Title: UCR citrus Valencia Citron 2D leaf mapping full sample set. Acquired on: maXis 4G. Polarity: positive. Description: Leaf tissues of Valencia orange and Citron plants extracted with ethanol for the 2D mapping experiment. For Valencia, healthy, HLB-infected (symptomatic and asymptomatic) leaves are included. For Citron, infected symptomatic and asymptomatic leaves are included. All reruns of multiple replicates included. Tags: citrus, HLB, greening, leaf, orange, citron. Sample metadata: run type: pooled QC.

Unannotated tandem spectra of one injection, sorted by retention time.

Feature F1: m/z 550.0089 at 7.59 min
526.9910 100
133.9714 32
115.9562 21
527.9849 18
527.4761 14
525.1290 14
242.8848 13
380.7920 12
452.9919 12
463.8539 12

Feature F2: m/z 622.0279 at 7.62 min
622.0263 100
245.9404 25
462.4548 16
474.8707 15
322.8589 13
540.0051 13
313.6608 13
289.9481 12
292.9201 12
102.0668 12

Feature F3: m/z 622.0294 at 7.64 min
622.0275 100
540.0024 16
558.0074 10
477.9956 8
285.8241 8
435.3948 8
489.2004 8
352.9318 8
455.7346 7
209.9736 7

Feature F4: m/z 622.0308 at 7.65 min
622.0280 100
475.9898 18
539.9988 16
431.2391 10
458.2233 9
123.9597 9
243.9491 9
385.2529 9
226.9174 8
500.7858 8

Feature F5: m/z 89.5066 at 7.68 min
87.0036 100
86.0059 8
77.9983 7
87.0637 3
80.9181 2

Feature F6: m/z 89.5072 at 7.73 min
87.0041 100
77.9978 16
86.0057 4

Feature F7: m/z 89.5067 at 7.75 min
87.0036 100
88.0054 4
86.0059 3
77.9993 3
76.9990 3

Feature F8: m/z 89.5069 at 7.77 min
87.0035 100
77.9986 15
86.0068 4
79.0180 2

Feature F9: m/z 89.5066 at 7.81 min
87.0038 100
86.0076 8
77.9991 6

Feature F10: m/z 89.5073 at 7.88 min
87.0039 100
77.9985 6
86.0066 3
81.9371 2

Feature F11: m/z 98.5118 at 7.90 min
87.0040 100
96.0084 86
90.9483 9
77.9966 8
97.0100 4
89.0070 4
95.0157 3
86.0052 2
95.9569 2

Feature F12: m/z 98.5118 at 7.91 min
87.0036 100
96.0097 61
77.9992 8
97.0084 8
90.0064 3
95.0107 3
95.9481 2

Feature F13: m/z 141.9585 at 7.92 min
90.9481 100
131.9738 90
121.9666 82
113.9673 56
141.9557 55
118.9423 51
89.9383 44
131.0346 37
125.9596 30
115.9620 28

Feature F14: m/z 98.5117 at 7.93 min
87.0041 100
96.0088 88
86.0054 7
90.9453 5
95.0150 4
77.9972 3
84.0296 3
89.9620 2
97.0081 2

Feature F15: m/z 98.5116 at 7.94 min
87.0036 100
96.0085 54
95.0108 13
77.9965 9
82.9971 5
90.9497 4
97.0102 3
81.9961 2
95.9866 2

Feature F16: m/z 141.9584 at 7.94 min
131.9745 100
90.9450 75
121.9670 69
141.9608 60
108.9578 54
113.9626 44
89.9382 38
88.9325 36
107.9485 34
118.9491 34

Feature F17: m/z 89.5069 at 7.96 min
87.0036 100
77.9986 6
86.0077 5

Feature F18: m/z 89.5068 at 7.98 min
87.0036 100
77.9985 9
86.0064 3

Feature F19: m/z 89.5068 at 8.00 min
87.0039 100
77.9973 11
86.0061 10

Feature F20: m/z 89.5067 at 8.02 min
87.0033 100
77.9987 9
76.9993 4
82.9965 3

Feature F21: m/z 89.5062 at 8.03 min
87.0036 100
77.9983 4
86.0071 2

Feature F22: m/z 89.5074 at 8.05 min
87.0038 100
86.0055 7
77.9980 7
77.0014 2

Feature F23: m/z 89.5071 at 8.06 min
87.0038 100
77.9978 8
88.0062 3

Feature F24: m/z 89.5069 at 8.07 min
87.0041 100
86.0052 4
77.9962 3

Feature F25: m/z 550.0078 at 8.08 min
526.9898 100
133.9684 23
420.3110 13
527.9944 13
403.0834 11
344.0219 9
113.9611 8
527.5013 8
249.9721 8
179.0084 8

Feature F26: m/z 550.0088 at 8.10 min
526.9897 100
527.4908 37
133.9685 16
115.9645 16
537.5076 16
151.9781 14
319.8186 11
121.9587 11
222.9602 11
528.4935 11

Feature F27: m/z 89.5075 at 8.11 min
87.0040 100
77.9968 4
82.9975 3
86.0060 2

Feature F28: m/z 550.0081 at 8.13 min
527.4942 100
526.9946 88
133.9684 24
151.9792 22
351.8983 19
528.9837 19
539.9702 17
277.1461 17
321.9332 15
530.9917 14

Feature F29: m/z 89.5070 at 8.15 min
87.0039 100
77.9978 5
86.0077 4

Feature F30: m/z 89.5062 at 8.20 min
87.0035 100
77.9974 7
86.0066 5
77.0023 2

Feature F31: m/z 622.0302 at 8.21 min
622.0291 100
614.6996 13
614.3422 12
600.2742 11
456.2640 11
476.0025 10
240.2043 10
330.2571 10
476.1358 9
228.9220 9

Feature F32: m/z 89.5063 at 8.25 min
87.0044 100
86.0051 4
82.9966 4
77.9974 3
76.9977 2
88.0026 2

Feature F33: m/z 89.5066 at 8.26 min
87.0035 100
86.0058 6
77.9988 5
88.0054 2

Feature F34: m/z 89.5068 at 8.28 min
87.0040 100
77.9980 11
86.0061 5

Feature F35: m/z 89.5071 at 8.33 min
87.0033 100
86.0055 9
77.9968 2

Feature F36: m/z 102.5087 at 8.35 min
88.0221 100
79.0169 68
91.9995 35
90.9996 27
97.0262 11
100.0041 9
99.0063 7

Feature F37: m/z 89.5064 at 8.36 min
87.0040 100
77.9976 11
86.0081 5
88.0061 3

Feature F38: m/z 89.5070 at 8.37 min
87.0037 100
86.0057 5
88.0035 4
77.9990 3

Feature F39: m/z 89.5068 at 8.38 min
87.0038 100
77.9981 8
86.0054 3
82.9964 2

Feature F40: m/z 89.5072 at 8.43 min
87.0040 100
77.9972 6
86.0054 3

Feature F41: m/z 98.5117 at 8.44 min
96.0091 100
87.0041 59
77.9998 21
86.0062 15
90.9473 9
97.0080 4
88.0045 3
76.9962 3
95.0087 3
82.0282 3

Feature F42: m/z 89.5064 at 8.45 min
87.0033 100
78.0003 4

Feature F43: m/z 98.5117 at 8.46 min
87.0032 100
96.0090 78
78.0001 10
86.0065 7
97.0091 7
88.0229 4
89.9618 3
90.9944 3
87.0318 3
90.9485 2

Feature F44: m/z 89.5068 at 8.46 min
87.0036 100
77.9995 4
86.0071 3
82.9971 3
88.0058 2

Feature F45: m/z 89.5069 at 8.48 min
87.0039 100
77.9978 6
86.0053 3

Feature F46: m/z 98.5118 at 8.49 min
87.0045 100
96.0091 97
77.9968 7
86.0041 5
95.0125 4
90.9474 4
87.1144 3
95.9576 2
78.0117 2

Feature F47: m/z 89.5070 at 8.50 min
87.0039 100
86.0066 6
77.9992 5

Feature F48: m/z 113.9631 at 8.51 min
113.9634 100
90.9473 28
91.0012 14
104.0085 7
103.0093 5
100.9421 5
108.9575 5
100.0051 5
91.9994 4
101.0041 2

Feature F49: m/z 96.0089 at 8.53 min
92.9965 100
94.0104 23
83.9936 10
88.9442 8

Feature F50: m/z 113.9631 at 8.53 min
113.9631 100
90.9474 43
90.9995 12
108.9563 9
103.0096 7
100.0047 7
92.0002 6
100.9429 4
101.0038 4
100.9198 3

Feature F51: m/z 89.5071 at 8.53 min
87.0040 100
77.9985 10
77.0006 3
86.0059 2

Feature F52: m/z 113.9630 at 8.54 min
113.9630 100
90.9468 24
91.0003 14
100.9407 10
100.0060 6
108.9601 6
91.9988 6
104.0069 5
103.0125 4
102.9457 2

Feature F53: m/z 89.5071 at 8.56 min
87.0039 100
77.9993 11
86.0069 5

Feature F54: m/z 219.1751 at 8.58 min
219.1725 100
195.9520 19
119.0865 16
177.9876 15
194.9725 15
177.9431 13
131.0823 12
179.9621 11
115.9758 10
117.9878 10

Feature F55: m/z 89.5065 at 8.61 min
87.0038 100
86.0052 7
77.9985 6

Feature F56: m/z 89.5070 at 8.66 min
87.0039 100
77.9991 6
86.0045 3

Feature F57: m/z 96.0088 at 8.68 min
92.9983 100
96.0081 12
83.9942 11
88.9892 10
86.0044 9
86.0218 9
87.0034 8

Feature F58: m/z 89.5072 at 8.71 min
87.0037 100
77.9992 10
86.0058 2

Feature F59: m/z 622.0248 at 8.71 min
622.0246 100
478.9881 16
350.9880 12
436.3957 12
171.9655 11
580.4579 11
571.1438 10
585.1221 10
149.9410 9
181.0624 9

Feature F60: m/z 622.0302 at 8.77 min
622.0343 100
539.9967 24
290.9369 15
483.2411 14
182.0966 13
331.2121 12
331.9557 12
393.9650 12
477.9703 12
270.9348 12

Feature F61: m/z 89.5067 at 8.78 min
87.0040 100
78.0003 6
86.0061 4
82.9966 2

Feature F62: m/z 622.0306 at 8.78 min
622.0259 100
540.0086 21
151.9421 13
307.1180 12
423.6540 12
460.1080 11
559.3813 11
503.1057 11
482.8005 10
518.3143 10

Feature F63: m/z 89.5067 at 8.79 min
87.0035 100
77.9980 8
86.0020 3

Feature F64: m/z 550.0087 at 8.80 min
526.9946 100
115.9573 40
527.4897 28
547.3749 23
408.8479 22
548.3914 20
472.1563 19
133.9665 18
202.9595 18
527.9904 18

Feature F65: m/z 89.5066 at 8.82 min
87.0038 100
77.9978 8
86.0048 5

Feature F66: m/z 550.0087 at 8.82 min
526.9930 100
527.4957 23
133.9701 19
322.9364 11
491.3657 11
432.9219 11
389.7279 10
240.9452 9
528.9703 9
426.8557 9

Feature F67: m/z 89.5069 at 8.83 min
87.0036 100
86.0053 7
77.9972 6
88.0036 3

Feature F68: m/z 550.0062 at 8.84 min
526.9933 100
115.9603 21
496.7397 21
527.9797 20
489.3817 19
496.4648 19
225.9305 18
527.4862 17
195.9926 16
328.3179 16

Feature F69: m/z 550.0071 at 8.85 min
526.9916 100
527.4894 47
375.7530 12
437.2745 12
538.5024 12
403.8434 11
115.9594 11
501.0884 9
537.5007 9
249.1318 9

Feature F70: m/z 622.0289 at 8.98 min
622.0282 100
246.9193 16
245.9376 12
539.9904 10
450.2131 9
585.5301 8
415.9726 8
458.7017 8
576.1201 8
366.3393 8

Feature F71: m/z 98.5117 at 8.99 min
87.0035 100
96.0091 66
97.0071 5
77.9972 5
90.9425 5
86.0057 4
88.0041 3
89.9390 3
86.9031 2

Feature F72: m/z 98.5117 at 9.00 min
87.0037 100
96.0084 80
86.0054 4
97.0065 4
77.0013 2

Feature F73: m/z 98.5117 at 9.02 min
87.0043 100
96.0093 52
97.0069 11
86.0061 9
88.0010 2
90.9446 2
77.9964 2
95.0120 2
91.9980 2

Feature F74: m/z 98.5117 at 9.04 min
87.0039 100
96.0087 69
77.9968 6
86.0071 6
88.0076 3
97.0022 3
78.9994 2

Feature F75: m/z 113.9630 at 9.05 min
113.9630 100
90.9478 23
91.0000 17
108.9579 6
100.0058 5
104.0105 4
92.0011 4
100.9426 3
99.0093 2
81.9953 2

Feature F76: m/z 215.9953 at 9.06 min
191.9939 100
173.9852 46
150.9695 30
192.9995 21
209.9900 19
133.9304 19
151.9228 18
199.0947 16
130.9673 15
172.9937 15

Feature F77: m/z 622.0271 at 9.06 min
622.0283 100
351.9597 12
541.0079 12
413.9742 11
345.7867 11
187.9743 10
553.2350 10
580.0551 10
204.9776 8
459.4862 8

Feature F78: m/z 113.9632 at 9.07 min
113.9629 100
90.9466 17
91.0009 14
100.9430 5
108.9593 5
104.0072 4
91.9986 3
100.0049 2
107.9741 2
108.0103 1

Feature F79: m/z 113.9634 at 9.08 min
113.9630 100
90.9462 35
91.0018 21
108.9590 10
100.0072 7
91.9975 5
103.0112 5
101.0036 4
82.9918 4
81.9975 4

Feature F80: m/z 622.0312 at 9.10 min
354.0254 100
185.9499 84
451.1267 77
495.2117 70
552.2070 70
554.9453 64
492.7807 61
574.9857 61
609.4470 61
166.9538 59

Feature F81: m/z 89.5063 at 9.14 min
87.0038 100
77.9998 6
86.0055 6
88.0038 2

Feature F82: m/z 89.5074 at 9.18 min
87.0038 100
77.9980 5
86.0048 3

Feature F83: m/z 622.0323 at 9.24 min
622.0237 100
273.8846 17
540.0068 17
530.2372 16
430.1765 15
268.9652 14
249.9831 14
483.8690 14
500.5379 13
127.0362 13

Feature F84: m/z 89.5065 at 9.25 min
87.0036 100
86.0063 6
77.9988 4
82.9971 3
88.0038 2
87.0643 2

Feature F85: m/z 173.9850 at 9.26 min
173.9843 100
149.9416 83
150.9689 27
131.9304 26
149.9818 25
155.9723 21
132.9537 20
151.9354 17
167.9377 14
151.0520 13

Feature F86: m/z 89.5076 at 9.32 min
87.0038 100
86.0067 11
77.9995 10

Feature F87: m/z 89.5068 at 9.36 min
87.0036 100
77.9977 9
86.0044 5
88.0038 3

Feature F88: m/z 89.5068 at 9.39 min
87.0036 100
77.9983 13
86.0066 11
82.9956 4

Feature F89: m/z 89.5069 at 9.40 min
87.0035 100
77.9987 11
86.0062 7

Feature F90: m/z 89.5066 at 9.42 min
87.0039 100
77.9988 8

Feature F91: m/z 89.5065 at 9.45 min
87.0039 100
77.9978 11
86.0049 6
88.0037 3
86.9806 2

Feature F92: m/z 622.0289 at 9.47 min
622.0270 100
540.0070 12
364.2880 9
125.0440 8
600.0781 8
85.0736 8
499.1133 8
537.7341 8
448.6841 7
385.0872 7

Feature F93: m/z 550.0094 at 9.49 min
526.9939 100
115.9623 23
527.4993 22
133.9651 22
538.5017 16
526.4802 16
220.8856 14
529.1246 14
446.9748 13
402.3441 12

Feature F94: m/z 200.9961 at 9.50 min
177.9789 100
131.9734 48
159.9704 35
115.9792 31
160.9715 19
141.9661 18
195.9650 18
135.9424 17
130.9523 14
196.0005 13

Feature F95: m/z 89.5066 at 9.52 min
87.0033 100
77.9983 8
86.0056 5

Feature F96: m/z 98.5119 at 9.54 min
87.0043 100
96.0082 70
77.9989 13
95.0121 6
97.0077 6
82.9951 4
90.9458 4
89.9215 2
86.0093 2

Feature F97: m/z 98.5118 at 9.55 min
87.0037 100
96.0089 87
88.0057 6
86.0041 5
95.0113 4
87.0490 3
90.9343 3
77.9988 2
80.9391 2

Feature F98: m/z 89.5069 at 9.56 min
87.0040 100
86.0060 6
77.9994 6
88.0044 2

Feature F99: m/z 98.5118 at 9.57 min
96.0090 100
87.0039 88
77.9979 13
86.0077 9
82.9968 7
77.0014 5
97.0090 3
88.0968 3
74.9433 3
95.0112 3

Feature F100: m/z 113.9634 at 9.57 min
113.9632 100
90.9463 31
91.0001 18
91.9983 10
81.9988 6
100.9419 5
104.0102 4
101.0044 4
108.9608 4
100.0050 3

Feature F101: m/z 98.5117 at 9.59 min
87.0038 100
96.0087 74
86.0062 6
77.9978 5
90.9470 5
95.0113 4

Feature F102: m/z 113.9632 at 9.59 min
113.9635 100
91.0006 27
90.9459 25
100.9425 13
100.0048 10
108.9584 8
104.0070 5
81.9967 5
103.0091 4
101.0042 4

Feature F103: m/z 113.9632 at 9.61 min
113.9630 100
90.9474 24
100.0058 9
91.0009 6
91.9981 5
100.9448 5
103.0096 4
108.9601 3
74.9432 2
108.0099 2

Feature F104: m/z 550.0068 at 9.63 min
526.9958 100
115.9605 35
527.4885 30
527.9737 22
281.8587 18
234.9509 16
462.8484 16
135.9654 15
538.5123 15
230.9320 15

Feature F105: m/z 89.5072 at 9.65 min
87.0038 100
77.9980 7
86.0066 4

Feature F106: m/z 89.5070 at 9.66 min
87.0037 100
77.9996 11
86.0056 9

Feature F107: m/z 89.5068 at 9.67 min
87.0039 100
86.0065 6
77.9981 5

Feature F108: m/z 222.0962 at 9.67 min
137.0084 100
182.9828 100
211.0911 87
159.9721 82
171.0163 81
141.9595 62
169.0432 60
130.9636 54
210.0888 51
141.9216 50

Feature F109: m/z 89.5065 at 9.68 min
87.0039 100
77.9985 6
86.0048 4

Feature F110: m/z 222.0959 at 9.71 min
169.0441 100
155.0212 92
157.9764 78
218.8732 62
200.9716 58
141.9591 56
135.9949 55
141.9243 55
159.9728 53
126.9910 50

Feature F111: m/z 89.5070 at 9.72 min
87.0033 100
77.9985 7
86.0050 6

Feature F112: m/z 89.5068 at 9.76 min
87.0037 100
77.9998 11
86.0067 7

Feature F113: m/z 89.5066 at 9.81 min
87.0036 100
86.0086 2
87.0710 2

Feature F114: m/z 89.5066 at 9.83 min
87.0036 100
77.9979 8
86.0058 4

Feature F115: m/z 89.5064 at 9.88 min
87.0038 100
77.9981 14
86.0070 9

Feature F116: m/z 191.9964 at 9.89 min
167.9627 100
169.9619 75
149.9510 66
151.9499 58
150.9687 14
107.9595 13
105.9598 11
166.1014 11
168.0212 10
168.9612 10

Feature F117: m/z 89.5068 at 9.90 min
87.0035 100
86.0060 5
77.9967 5

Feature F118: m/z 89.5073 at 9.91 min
87.0038 100
86.0066 6
88.0047 5
77.9979 4
